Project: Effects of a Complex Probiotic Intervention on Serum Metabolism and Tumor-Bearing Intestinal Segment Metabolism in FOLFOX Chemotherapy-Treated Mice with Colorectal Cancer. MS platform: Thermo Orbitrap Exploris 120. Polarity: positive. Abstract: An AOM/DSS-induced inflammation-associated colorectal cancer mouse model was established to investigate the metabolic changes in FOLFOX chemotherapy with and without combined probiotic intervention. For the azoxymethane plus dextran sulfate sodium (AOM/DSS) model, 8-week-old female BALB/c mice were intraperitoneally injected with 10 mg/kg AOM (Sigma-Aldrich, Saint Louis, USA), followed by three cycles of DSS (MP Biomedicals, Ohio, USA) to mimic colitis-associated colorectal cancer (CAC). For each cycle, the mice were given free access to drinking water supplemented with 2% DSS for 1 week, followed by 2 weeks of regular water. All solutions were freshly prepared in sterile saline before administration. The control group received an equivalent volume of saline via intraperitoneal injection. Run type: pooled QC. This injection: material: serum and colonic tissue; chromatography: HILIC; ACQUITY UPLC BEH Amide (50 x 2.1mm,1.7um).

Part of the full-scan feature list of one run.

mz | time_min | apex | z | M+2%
136.062 | 0.11 | 8.2e5 | - | -
107.967 | 0.12 | 1.1e6 | - | -
139.915 | 0.12 | 1.1e6 | - | -
123.941 | 0.16 | 1.1e6 | - | -
683.487 | 0.20 | 2.4e5 | - | -
364.342 | 0.22 | 9.3e5 | - | -
94.473 | 0.25 | 3.5e6 | - | -
308.025 | 0.25 | 3.0e6 | - | -
707.169 | 0.25 | 3.0e6 | 1 | -
760.200 | 0.25 | 2.9e6 | - | -
938.286 | 0.25 | 2.9e6 | 1 | 69
836.198 | 0.25 | 2.8e6 | - | -
763.177 | 0.25 | 2.6e6 | - | -
94.584 | 0.25 | 2.4e6 | - | -
241.074 | 0.25 | 2.4e6 | - | -
382.044 | 0.25 | 1.7e6 | - | -
505.086 | 0.25 | 1.6e6 | - | -
682.541 | 0.26 | 3.4e6 | - | -
559.131 | 0.26 | 3.2e6 | - | -
797.161 | 0.26 | 2.8e6 | 1 | -
952.300 | 0.26 | 2.7e6 | 1 | 92
322.077 | 0.26 | 2.4e6 | - | -
1028.319 | 0.26 | 2.4e6 | - | -
445.367 | 0.26 | 2.4e6 | - | -
684.556 | 0.26 | 2.4e6 | - | -
429.088 | 0.26 | 2.4e6 | - | -
167.055 | 0.26 | 2.1e6 | - | -
871.178 | 0.26 | 2.0e6 | - | -
1012.303 | 0.26 | 1.4e6 | - | -
447.383 | 0.26 | 1.3e6 | - | -
149.045 | 0.26 | 1.1e6 | - | -
532.353 | 0.27 | 3.2e6 | - | -
504.322 | 0.27 | 3.1e6 | - | -
380.337 | 0.27 | 2.0e6 | - | -
394.353 | 0.27 | 1.5e6 | - | -
336.311 | 0.27 | 1.0e6 | - | -
447.098 | 0.27 | 5.8e5 | - | -
424.363 | 0.28 | 3.3e6 | - | -
468.389 | 0.28 | 3.2e6 | - | -
496.420 | 0.28 | 2.0e6 | - | -
438.378 | 0.28 | 1.9e6 | - | -
452.393 | 0.28 | 1.5e6 | - | -
326.253 | 0.29 | 3.5e6 | - | -
268.211 | 0.29 | 1.6e6 | - | -
370.278 | 0.30 | 2.3e6 | - | -
312.238 | 0.30 | 1.3e6 | - | -
776.557 | 0.31 | 2.9e6 | - | -
793.552 | 0.31 | 1.4e6 | - | -
82.957 | 0.31 | 1.1e6 | - | -
716.558 | 0.32 | 3.5e6 | 1 | -
81.619 | 0.32 | 2.6e6 | - | -
81.507 | 0.32 | 2.2e6 | - | -
692.558 | 0.32 | 1.9e6 | 1 | -
702.541 | 0.32 | 1.3e6 | - | -
690.542 | 0.32 | 1.2e6 | - | -
84.062 | 0.32 | 1.2e6 | - | -
728.557 | 0.32 | 1.2e6 | - | -
84.733 | 0.32 | 1.1e6 | - | -
81.731 | 0.32 | 1.1e6 | - | -
704.557 | 0.32 | 9.8e5 | - | -
779.538 | 0.32 | 9.7e5 | - | -
742.535 | 0.34 | 2.4e6 | 1 | -
716.521 | 0.34 | 1.7e6 | 1 | -
132.102 | 0.34 | 1.6e6 | - | -
740.558 | 0.34 | 1.5e6 | - | -
78.505 | 0.34 | 7.8e5 | - | -
237.086 | 0.34 | 5.1e5 | - | -
728.521 | 0.35 | 3.3e6 | 1 | -
825.559 | 0.35 | 2.4e6 | - | -
237.169 | 0.35 | 2.2e6 | - | -
744.495 | 0.35 | 2.1e6 | 1 | -
172.133 | 0.35 | 1.7e6 | - | -
752.519 | 0.35 | 1.4e6 | 1 | -
794.510 | 0.35 | 1.2e6 | - | -
768.494 | 0.35 | 1.0e6 | - | -
88.503 | 0.35 | 7.2e5 | - | -
140.118 | 0.35 | 6.4e5 | - | -
678.509 | 0.35 | 6.1e5 | - | -
437.193 | 0.35 | 5.5e5 | - | -
806.262 | 0.35 | 4.7e5 | - | -
83.838 | 0.35 | 4.0e5 | - | -
864.266 | 0.35 | 3.4e5 | - | -
658.224 | 0.35 | 3.3e5 | - | -
90.091 | 0.35 | 3.1e5 | - | -
453.167 | 0.36 | 2.3e6 | 1 | -
259.151 | 0.36 | 9.7e5 | - | -
207.076 | 0.36 | 5.5e5 | - | -
530.347 | 0.36 | 5.4e5 | - | -
190.050 | 0.36 | 5.1e5 | - | -
193.144 | 0.36 | 4.8e5 | - | -
732.244 | 0.36 | 4.7e5 | - | -
805.264 | 0.36 | 4.2e5 | - | -
294.243 | 0.36 | 3.7e5 | - | -
280.263 | 0.36 | 3.2e5 | - | -
247.165 | 0.37 | 3.5e6 | 1 | -
171.091 | 0.37 | 2.8e6 | - | -
281.196 | 0.37 | 2.4e6 | - | -
302.207 | 0.37 | 2.3e6 | - | -
114.066 | 0.37 | 1.3e6 | - | -
184.060 | 0.37 | 1.3e6 | - | -
